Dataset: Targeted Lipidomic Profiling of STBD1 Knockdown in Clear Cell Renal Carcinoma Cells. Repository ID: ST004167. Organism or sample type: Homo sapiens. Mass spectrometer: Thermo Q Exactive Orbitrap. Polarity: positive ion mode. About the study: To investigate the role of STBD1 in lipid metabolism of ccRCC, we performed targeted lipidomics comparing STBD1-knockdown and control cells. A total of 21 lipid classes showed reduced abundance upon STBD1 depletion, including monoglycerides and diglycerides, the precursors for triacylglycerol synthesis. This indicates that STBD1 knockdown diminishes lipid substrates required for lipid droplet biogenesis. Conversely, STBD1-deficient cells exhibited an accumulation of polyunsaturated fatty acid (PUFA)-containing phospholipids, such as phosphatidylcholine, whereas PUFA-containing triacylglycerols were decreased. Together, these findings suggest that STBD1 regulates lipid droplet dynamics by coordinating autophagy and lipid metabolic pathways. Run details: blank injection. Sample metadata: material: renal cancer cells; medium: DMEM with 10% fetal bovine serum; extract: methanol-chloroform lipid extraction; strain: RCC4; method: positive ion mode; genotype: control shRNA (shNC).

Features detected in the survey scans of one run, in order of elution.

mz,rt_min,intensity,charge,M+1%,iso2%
860.6094,7.06,2.9e4,1,55,-
1177.7193,7.06,2.4e4,-,-,-
804.5541,7.09,7.9e4,1,62,18
854.5702,7.09,3.9e4,1,62,-
599.5041,7.11,9.6e4,1,38,-
881.5158,7.11,4.7e4,-,-,-
684.4838,7.11,2.4e4,-,-,-
835.5328,7.14,2.7e4,-,-,-
834.5289,7.14,2.0e4,-,-,-
801.5987,7.17,9.6e4,1,65,-
907.5309,7.20,2.2e5,1,52,13
874.5574,7.20,1.9e5,1,38,20
438.5038,7.20,1.0e5,1,37,-
700.5178,7.20,1.0e5,1,54,-
350.2666,7.20,5.7e4,-,-,-
657.6510,7.20,5.4e4,-,-,-
430.9142,7.20,5.3e4,-,-,-
415.2225,7.20,4.9e4,-,-,-
217.1046,7.20,3.3e4,-,-,-
337.2737,7.20,3.1e4,-,-,-
857.5161,7.20,2.8e4,-,-,-
439.3823,7.20,2.7e4,-,-,-
615.4877,7.20,2.7e4,-,-,-
279.0933,7.20,2.7e4,-,-,-
207.1379,7.20,2.7e4,-,-,-
488.8721,7.20,2.4e4,-,-,-
987.4709,7.20,2.3e4,-,-,-
211.1691,7.20,2.2e4,-,-,-
328.2563,7.20,2.1e4,-,-,-
327.2013,7.20,1.9e4,-,-,-
235.1692,7.20,1.9e4,-,-,-
241.1433,7.20,1.9e4,-,-,-
453.2290,7.22,3.5e5,-,-,-
352.1083,7.22,1.9e5,-,-,-
902.5757,7.22,1.8e5,1,45,31
885.5488,7.22,1.8e5,1,57,-
929.5133,7.22,1.5e5,1,57,-
754.5369,7.22,1.4e5,1,55,-
726.5038,7.22,1.3e5,1,30,-
437.1938,7.22,1.1e5,1,17,-
575.5036,7.22,8.2e4,1,42,-
556.5117,7.22,7.0e4,-,-,-
241.1795,7.22,5.7e4,-,-,-
550.4603,7.22,5.5e4,-,-,-
384.3342,7.22,4.9e4,-,-,-
997.4991,7.22,4.9e4,1,66,-
989.6859,7.22,4.4e4,2,64,-
311.2216,7.22,4.4e4,-,-,-
540.4474,7.22,4.2e4,-,-,-
792.5542,7.22,3.7e4,-,-,-
241.2160,7.22,3.4e4,-,-,-
794.4925,7.22,3.3e4,-,-,-
228.2321,7.22,3.2e4,-,-,-
225.1482,7.22,2.8e4,-,-,-
346.8805,7.22,2.7e4,-,-,-
722.5023,7.22,2.6e4,-,-,-
312.2530,7.22,2.5e4,-,-,-
313.2008,7.22,2.0e4,-,-,-
257.1382,7.22,1.8e4,-,-,-
251.2366,7.22,1.8e4,-,-,-
716.5217,7.22,1.8e4,-,-,-
261.2213,7.22,1.8e4,-,-,-
263.1640,7.22,1.8e4,-,-,-
226.9514,7.25,1.6e5,-,-,-
796.5643,7.25,1.3e5,1,31,-
482.4055,7.25,9.4e4,-,-,-
294.9517,7.25,8.5e4,-,-,-
475.2977,7.25,5.8e4,-,-,-
651.5350,7.25,5.7e4,-,-,-
468.3898,7.25,5.3e4,-,-,-
738.5648,7.25,4.5e4,-,-,-
395.4055,7.25,4.3e4,2,65,-
453.1678,7.25,3.9e4,-,-,-
283.2630,7.25,3.7e4,-,-,-
215.1278,7.25,3.5e4,-,-,-
783.5515,7.25,3.5e4,-,-,-
352.8975,7.25,3.5e4,-,-,-
325.2734,7.25,3.1e4,-,-,-
786.6012,7.25,2.8e4,-,-,-
245.1381,7.25,2.8e4,-,-,-
281.2110,7.25,2.6e4,-,-,-
234.1851,7.25,2.4e4,-,-,-
784.4620,7.25,2.0e4,-,-,-
262.2528,7.25,1.9e4,-,-,-
322.8867,7.25,1.8e4,-,-,-
698.4991,7.27,3.1e5,1,51,-
694.5231,7.27,2.6e5,1,42,-
681.4724,7.27,1.8e5,1,45,-
703.4546,7.27,1.4e5,1,58,-
768.5781,7.27,1.3e5,-,-,-
782.5932,7.27,1.2e5,1,43,-
511.5041,7.27,1.1e5,-,-,-
547.4001,7.27,9.7e4,-,-,-
672.5419,7.27,9.5e4,-,-,-
726.5330,7.27,8.8e4,-,-,-
719.4290,7.27,8.7e4,-,-,-
654.5303,7.27,7.4e4,-,-,-
739.5255,7.27,6.6e4,-,-,-
725.5108,7.27,5.2e4,-,-,-
528.4985,7.27,4.9e4,-,-,-
420.8853,7.27,3.4e4,-,-,-
718.4289,7.27,3.4e4,-,-,-
413.3253,7.27,3.4e4,-,-,-
614.5724,7.27,3.3e4,-,-,-
584.4738,7.27,3.2e4,-,-,-
309.2058,7.27,2.6e4,-,-,-
228.1049,7.27,2.5e4,-,-,-
239.1639,7.27,2.3e4,-,-,-
482.8562,7.27,1.8e4,-,-,-
699.5404,7.30,3.6e4,-,-,-
762.5081,7.30,2.8e4,-,-,-
257.1746,7.30,2.0e4,-,-,-
677.5596,7.33,1.6e5,1,51,-
967.6736,7.33,2.8e4,2,144,-
858.4832,7.35,3.6e5,1,54,30
928.5596,7.35,1.1e5,1,85,35
942.5768,7.35,1.0e5,1,83,35
863.4387,7.35,9.0e4,1,71,22
707.3828,7.35,8.2e4,1,51,-
899.5099,7.35,6.9e4,1,75,-
573.3102,7.35,6.2e4,1,51,-
914.5459,7.35,4.7e4,1,62,-
1143.7126,7.35,4.2e4,-,-,-
885.4938,7.35,3.7e4,-,-,-
886.5136,7.35,3.2e4,-,-,-
549.4880,7.35,2.9e4,-,-,-
841.4557,7.35,2.2e4,-,-,-
613.6249,7.38,7.1e4,1,54,-
601.5201,7.38,6.0e4,-,-,-
883.5314,7.38,1.9e4,-,-,-
538.5205,7.41,4.2e4,1,40,-
945.6603,7.44,2.9e4,2,94,-
720.5389,7.46,1.7e5,1,51,-
698.5573,7.46,7.0e4,-,-,-
680.5463,7.46,4.2e4,-,-,-
738.6477,7.46,2.7e4,1,49,-
672.6146,7.46,1.8e4,-,-,-
689.5598,7.49,3.0e5,1,40,10
496.5092,7.49,1.8e5,1,41,-
711.5417,7.49,6.4e4,1,39,-
482.5300,7.49,4.6e4,-,-,-
923.6479,7.49,4.1e4,2,99,-
907.5316,7.49,3.8e4,-,-,-
902.5757,7.49,3.5e4,-,-,-
809.6849,7.49,3.2e4,1,58,-
760.5146,7.49,2.2e4,-,-,-
840.5751,7.49,2.0e4,-,-,-
852.5596,7.52,3.1e5,1,47,12
830.5775,7.52,2.4e5,1,45,-
874.5414,7.52,2.0e5,1,49,17
847.6043,7.52,1.5e5,1,56,20
625.5198,7.52,1.1e5,1,47,-
942.5293,7.52,6.9e4,1,46,-
408.3692,7.52,3.6e4,-,-,-
850.2517,7.52,3.5e4,1,86,77
885.5494,7.52,3.5e4,1,34,-
1010.5154,7.52,3.2e4,-,-,-
385.2736,7.52,2.9e4,-,-,-
368.3888,7.52,2.9e4,-,-,-
868.5234,7.52,2.7e4,-,-,-
932.4990,7.52,2.2e4,-,-,-
698.3907,7.52,2.1e4,-,-,-
936.5110,7.52,2.0e4,-,-,-
704.5769,7.52,1.9e4,-,-,-
768.4675,7.52,1.9e4,1,72,-
569.5416,7.55,6.7e4,-,-,-
681.3645,7.55,3.6e4,1,60,-
782.4890,7.55,2.0e4,1,47,-
628.5880,7.57,1.0e5,1,47,-
469.3292,7.57,3.8e4,-,-,-
856.5861,7.57,3.7e4,1,56,-
650.5700,7.57,3.0e4,-,-,-
562.5678,7.57,2.6e4,-,-,-
602.5234,7.57,2.5e4,-,-,-
1213.7551,7.57,2.0e4,1,80,-
1340.9003,7.60,3.1e4,2,174,-
692.5228,7.63,1.9e5,1,41,10
901.6341,7.63,4.3e4,2,83,-
525.4985,7.65,7.5e4,-,-,-
485.5059,7.65,4.3e4,-,-,-
879.6209,7.65,3.2e4,1,88,-
736.5846,7.65,2.4e4,-,-,-
313.2735,7.68,2.2e5,1,21,-
802.5362,7.68,1.7e5,1,44,-
627.5350,7.68,1.3e5,1,42,-
1215.7686,7.68,7.1e4,1,91,-
771.5147,7.68,6.8e4,1,50,-
749.5328,7.68,6.5e4,1,43,-
887.5646,7.68,5.0e4,-,-,-
870.5238,7.68,4.8e4,-,-,-
904.5896,7.68,4.6e4,1,58,-
909.5471,7.68,4.6e4,1,49,-
724.6314,7.68,3.8e4,1,47,-
818.5692,7.68,3.7e4,1,47,-
931.5289,7.68,3.6e4,-,-,-
882.6002,7.68,3.5e4,-,-,-
589.5198,7.68,3.5e4,-,-,-
613.5190,7.68,2.5e4,-,-,-
628.4991,7.68,2.0e4,-,-,-
880.1215,7.70,5.7e4,-,-,-
